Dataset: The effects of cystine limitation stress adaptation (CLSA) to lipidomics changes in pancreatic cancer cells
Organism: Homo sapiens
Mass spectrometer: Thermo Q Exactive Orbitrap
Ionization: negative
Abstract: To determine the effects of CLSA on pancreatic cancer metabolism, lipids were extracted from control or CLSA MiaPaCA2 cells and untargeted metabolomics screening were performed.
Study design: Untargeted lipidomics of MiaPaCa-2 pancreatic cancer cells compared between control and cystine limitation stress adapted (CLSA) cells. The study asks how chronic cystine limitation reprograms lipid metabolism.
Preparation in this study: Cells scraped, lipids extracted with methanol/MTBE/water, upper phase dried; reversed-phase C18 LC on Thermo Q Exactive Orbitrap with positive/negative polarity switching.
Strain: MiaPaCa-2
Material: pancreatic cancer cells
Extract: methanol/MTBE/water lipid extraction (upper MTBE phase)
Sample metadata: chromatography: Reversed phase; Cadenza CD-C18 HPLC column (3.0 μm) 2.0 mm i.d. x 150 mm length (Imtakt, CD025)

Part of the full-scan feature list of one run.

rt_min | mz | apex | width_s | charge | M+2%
11.83 | 433.1720 | 2.3e5 | 24 | - | -
11.83 | 345.1194 | 2.2e5 | 19 | - | -
11.83 | 329.1610 | 2.1e5 | 31 | - | -
11.83 | 329.1245 | 2.1e5 | 29 | - | -
11.83 | 192.9294 | 1.9e5 | 14 | - | -
11.83 | 481.2295 | 1.9e5 | 22 | - | -
11.83 | 253.1447 | 1.8e5 | 16 | - | -
11.83 | 189.0776 | 1.8e5 | 14 | - | -
11.83 | 239.1292 | 1.8e5 | 64 | - | -
11.83 | 271.0823 | 1.8e5 | 29 | - | -
11.83 | 379.1976 | 1.6e5 | 11 | - | -
11.83 | 451.1825 | 1.6e5 | 34 | - | -
11.83 | 307.1400 | 1.6e5 | 23 | - | -
11.83 | 421.2087 | 1.6e5 | 19 | - | -
11.83 | 269.1394 | 1.6e5 | 19 | - | -
11.83 | 505.2658 | 1.6e5 | 19 | - | -
11.83 | 319.1038 | 1.5e5 | 34 | - | -
11.83 | 293.1762 | 1.5e5 | 14 | - | -
11.83 | 473.2830 | 1.5e5 | 18 | - | -
11.83 | 331.1766 | 1.5e5 | 22 | - | -
11.83 | 290.1329 | 1.4e5 | 22 | - | -
11.83 | 415.1979 | 1.4e5 | 22 | - | -
11.83 | 255.0265 | 1.4e5 | 14 | - | -
11.83 | 415.1616 | 1.4e5 | 27 | - | -
11.83 | 565.2515 | 1.2e5 | 23 | - | -
11.83 | 315.1815 | 8.9e4 | 22 | - | -
11.83 | 269.1758 | 8.1e4 | 51 | - | -
11.83 | 186.0860 | 7.9e4 | 56 | - | -
11.83 | 369.0360 | 7.8e4 | 80 | - | -
11.83 | 311.1504 | 7.5e4 | 19 | - | -
11.83 | 341.1242 | 7.4e4 | 34 | - | -
11.83 | 259.1551 | 7.2e4 | 45 | - | -
11.83 | 451.2189 | 7.2e4 | 45 | - | -
11.83 | 371.1347 | 6.7e4 | 27 | - | -
11.83 | 449.2400 | 6.5e4 | 23 | - | -
11.83 | 494.2270 | 6.2e4 | 36 | - | -
11.83 | 165.0565 | 6.2e4 | 34 | - | -
11.83 | 539.2707 | 6.2e4 | 27 | - | -
11.83 | 491.2500 | 6.0e4 | 27 | - | -
11.83 | 227.1657 | 5.4e4 | 36 | - | -
11.83 | 283.1554 | 5.0e4 | 22 | - | -
11.83 | 329.2338 | 4.7e4 | 19 | - | -
11.88 | 503.3591 | 4.6e5 | 11 | - | -
11.88 | 375.1665 | 4.5e5 | 29 | 1 | -
11.88 | 213.0774 | 4.5e5 | 22 | - | -
11.88 | 299.1138 | 3.7e5 | 22 | - | -
11.88 | 259.0823 | 3.7e5 | 22 | - | -
11.88 | 243.1239 | 3.6e5 | 17 | - | -
11.88 | 275.1136 | 3.4e5 | 19 | - | -
11.88 | 243.0875 | 3.2e5 | 22 | - | -
11.88 | 471.2943 | 3.2e5 | 14 | - | -
11.88 | 341.2700 | 3.1e5 | 11 | - | -
11.88 | 217.0721 | 3.0e5 | 17 | - | -
11.88 | 204.9736 | 3.0e5 | 14 | - | -
11.88 | 283.1187 | 2.9e5 | 19 | - | -
11.88 | 521.2604 | 2.8e5 | 19 | - | -
11.88 | 189.0411 | 2.8e5 | 17 | - | -
11.88 | 175.0619 | 2.7e5 | 19 | - | -
11.88 | 447.2239 | 2.7e5 | 22 | - | -
11.88 | 417.1771 | 2.6e5 | 33 | - | -
11.88 | 379.1615 | 2.5e5 | 17 | - | -
11.88 | 349.1507 | 2.5e5 | 17 | - | -
11.88 | 159.9764 | 2.4e5 | 24 | - | -
11.88 | 315.1089 | 2.4e5 | 19 | - | -
11.88 | 391.1978 | 2.4e5 | 32 | - | -
11.88 | 537.2553 | 2.3e5 | 24 | 1 | -
11.88 | 257.1397 | 2.3e5 | 19 | - | -
11.88 | 435.2242 | 2.1e5 | 17 | - | -
11.88 | 423.1878 | 1.9e5 | 26 | - | -
11.88 | 357.1558 | 1.9e5 | 23 | - | -
11.88 | 535.2397 | 1.8e5 | 14 | - | -
11.88 | 285.1344 | 1.7e5 | 22 | - | -
11.88 | 241.0721 | 1.7e5 | 24 | - | -
11.88 | 355.0202 | 1.6e5 | 41 | - | -
11.88 | 445.2083 | 1.6e5 | 33 | - | -
11.88 | 487.2187 | 1.6e5 | 17 | - | -
11.88 | 431.2293 | 1.5e5 | 14 | - | -
11.88 | 299.1502 | 1.5e5 | 26 | - | -
11.88 | 371.1716 | 1.4e5 | 33 | - | -
11.88 | 611.2954 | 1.4e5 | 20 | - | -
11.88 | 271.1915 | 1.4e5 | 31 | - | -
11.88 | 213.0159 | 1.3e5 | 26 | - | -
11.88 | 533.2602 | 1.3e5 | 40 | - | -
11.88 | 419.2294 | 9.2e4 | 35 | - | -
11.88 | 429.2136 | 8.6e4 | 33 | - | -
11.88 | 247.1189 | 8.3e4 | 26 | - | -
11.88 | 311.2231 | 7.4e4 | 33 | - | -
11.88 | 313.2387 | 7.4e4 | 72 | - | -
11.88 | 367.2643 | 7.1e4 | 41 | - | -
11.88 | 404.2014 | 7.1e4 | 24 | - | -
11.88 | 227.0550 | 6.6e4 | 24 | - | -
11.88 | 369.1559 | 6.6e4 | 22 | - | -
11.88 | 517.2652 | 6.5e4 | 54 | - | -
11.88 | 317.0883 | 6.5e4 | 30 | - | -
11.88 | 313.1657 | 6.5e4 | 44 | - | -
11.88 | 297.1346 | 6.5e4 | 31 | - | -
11.88 | 285.1710 | 6.4e4 | 17 | - | -
11.88 | 402.0068 | 6.2e4 | 75 | - | -
11.88 | 315.0088 | 6.1e4 | 24 | - | -
11.88 | 436.1925 | 6.0e4 | 26 | - | -
11.88 | 341.1608 | 5.8e4 | 53 | - | -
11.88 | 545.2601 | 4.9e4 | 21 | - | -
11.88 | 150.0569 | 4.7e4 | 23 | - | -
11.93 | 241.1085 | 3.5e5 | 81 | - | -
11.93 | 239.0929 | 3.4e5 | 22 | - | -
11.93 | 289.0931 | 2.9e5 | 22 | - | -
11.93 | 433.2086 | 2.6e5 | 24 | - | -
11.93 | 373.1511 | 2.6e5 | 22 | - | -
11.93 | 387.1665 | 2.2e5 | 19 | - | -
11.93 | 459.2239 | 1.9e5 | 19 | - | -
11.93 | 209.0047 | 1.8e5 | 66 | - | -
11.93 | 534.3564 | 1.8e5 | 11 | - | -
11.93 | 505.2295 | 1.8e5 | 49 | - | -
11.93 | 465.2346 | 1.6e5 | 16 | - | -
11.93 | 519.2447 | 1.6e5 | 31 | - | -
11.93 | 461.2397 | 1.6e5 | 24 | - | -
11.93 | 160.0705 | 1.5e5 | 38 | - | -
11.93 | 287.1501 | 1.4e5 | 14 | - | -
11.93 | 321.1558 | 1.4e5 | 25 | - | -
11.93 | 385.1504 | 1.4e5 | 32 | - | -
11.93 | 465.1981 | 1.3e5 | 33 | - | -
11.93 | 305.1608 | 1.3e5 | 50 | - | -
11.93 | 563.2721 | 1.2e5 | 19 | - | -
11.93 | 291.1086 | 1.2e5 | 26 | - | -
11.93 | 417.2134 | 1.1e5 | 36 | - | -
11.93 | 503.2499 | 1.1e5 | 27 | - | -
11.93 | 567.2669 | 9.9e4 | 23 | - | -
11.93 | 521.2240 | 9.5e4 | 19 | - | -
11.93 | 423.3274 | 9.3e4 | 22 | - | -
11.93 | 381.3377 | 7.6e4 | 25 | - | -
11.93 | 159.0082 | 7.4e4 | 17 | - | -
11.93 | 511.2397 | 6.1e4 | 29 | - | -
11.93 | 555.2673 | 5.7e4 | 38 | - | -
11.93 | 332.1435 | 5.2e4 | 49 | - | -
11.97 | 156.9818 | 1.1e5 | 29 | - | -
11.97 | 230.9865 | 1.1e5 | 40 | - | -
11.97 | 375.2030 | 1.0e5 | 34 | - | -
11.97 | 180.9901 | 1.0e5 | 80 | - | -
11.97 | 301.1659 | 9.4e4 | 44 | - | -
11.97 | 245.1396 | 8.5e4 | 77 | - | -
11.97 | 459.1873 | 8.2e4 | 49 | - | -
11.97 | 151.0409 | 7.9e4 | 62 | - | -
11.97 | 275.0773 | 7.9e4 | 33 | - | -
11.97 | 465.0184 | 7.7e4 | 26 | - | -
11.97 | 249.0982 | 7.7e4 | 24 | - | -
11.97 | 211.1346 | 7.4e4 | 34 | - | -
11.97 | 334.1591 | 6.6e4 | 22 | - | -
11.97 | 579.3035 | 4.8e4 | 35 | - | -
12.02 | 419.0332 | 5.6e4 | 21 | - | -
12.02 | 433.0121 | 4.7e4 | 21 | - | -
12.06 | 505.1918 | 6.6e4 | 21 | - | -
12.11 | 508.3411 | 1.3e5 | 10 | - | -
12.14 | 377.2736 | 1.5e5 | 10 | - | -
12.14 | 257.1761 | 5.7e4 | 30 | - | -
12.14 | 589.2507 | 5.1e4 | 15 | - | -
12.14 | 274.9960 | 5.1e4 | 20 | - | -
12.14 | 447.0277 | 4.9e4 | 22 | - | -
12.18 | 295.2646 | 1.4e5 | 9 | - | -
12.18 | 293.1759 | 5.1e4 | 13 | - | -
12.18 | 327.2543 | 5.1e4 | 40 | - | -
12.18 | 609.2791 | 5.0e4 | 25 | - | -
12.18 | 339.0086 | 5.0e4 | 37 | - | -
12.18 | 168.9901 | 5.0e4 | 15 | - | -
12.23 | 355.2857 | 1.8e5 | 13 | - | -
12.23 | 635.4130 | 1.6e5 | 9 | - | -
12.23 | 269.2485 | 1.4e5 | 11 | - | -
12.23 | 315.2543 | 1.3e5 | 23 | - | -
12.23 | 349.1871 | 6.6e4 | 50 | - | -
12.23 | 303.0079 | 6.0e4 | 42 | - | -
12.23 | 221.0672 | 4.8e4 | 16 | - | -
12.27 | 333.2803 | 1.0e5 | 9 | - | -
12.27 | 438.1620 | 5.6e4 | 20 | - | -
12.27 | 304.1122 | 5.3e4 | 17 | - | -
12.30 | 247.0010 | 5.9e4 | 23 | - | -
12.32 | 172.0988 | 6.2e4 | 36 | - | -
12.32 | 501.1970 | 5.5e4 | 19 | - | -
12.35 | 1009.2145 | 1.7e5 | 6 | - | -
12.35 | 427.3222 | 1.4e5 | 8 | - | -
12.35 | 473.3276 | 7.5e4 | 8 | - | -
12.35 | 335.1715 | 5.6e4 | 25 | - | -
12.35 | 320.0990 | 5.5e4 | 38 | - | -
12.35 | 162.0206 | 5.0e4 | 24 | - | -
12.39 | 901.5505 | 1.4e5 | 8 | - | -
12.39 | 255.1604 | 7.1e4 | 34 | - | -
12.39 | 497.2242 | 6.2e4 | 14 | - | -
12.39 | 244.0441 | 5.7e4 | 28 | - | -
12.39 | 216.0136 | 5.7e4 | 41 | - | -
12.39 | 166.0518 | 5.1e4 | 16 | - | -
12.42 | 498.2201 | 6.6e4 | 27 | - | -
12.42 | 215.1657 | 5.0e4 | 38 | - | -
12.46 | 533.2919 | 2.7e5 | 12 | 1 | -
12.46 | 601.2809 | 7.8e4 | 8 | - | -
12.46 | 550.2818 | 7.0e4 | 8 | - | -
12.46 | 365.1461 | 6.0e4 | 19 | - | -
12.46 | 158.0548 | 6.0e4 | 38 | - | -
12.46 | 399.1665 | 5.9e4 | 25 | - | -
12.46 | 241.1814 | 5.0e4 | 27 | - | -
12.49 | 413.3279 | 1.2e5 | 8 | - | -
12.49 | 519.2079 | 5.8e4 | 39 | - | -
12.49 | 212.9798 | 5.6e4 | 37 | - | -
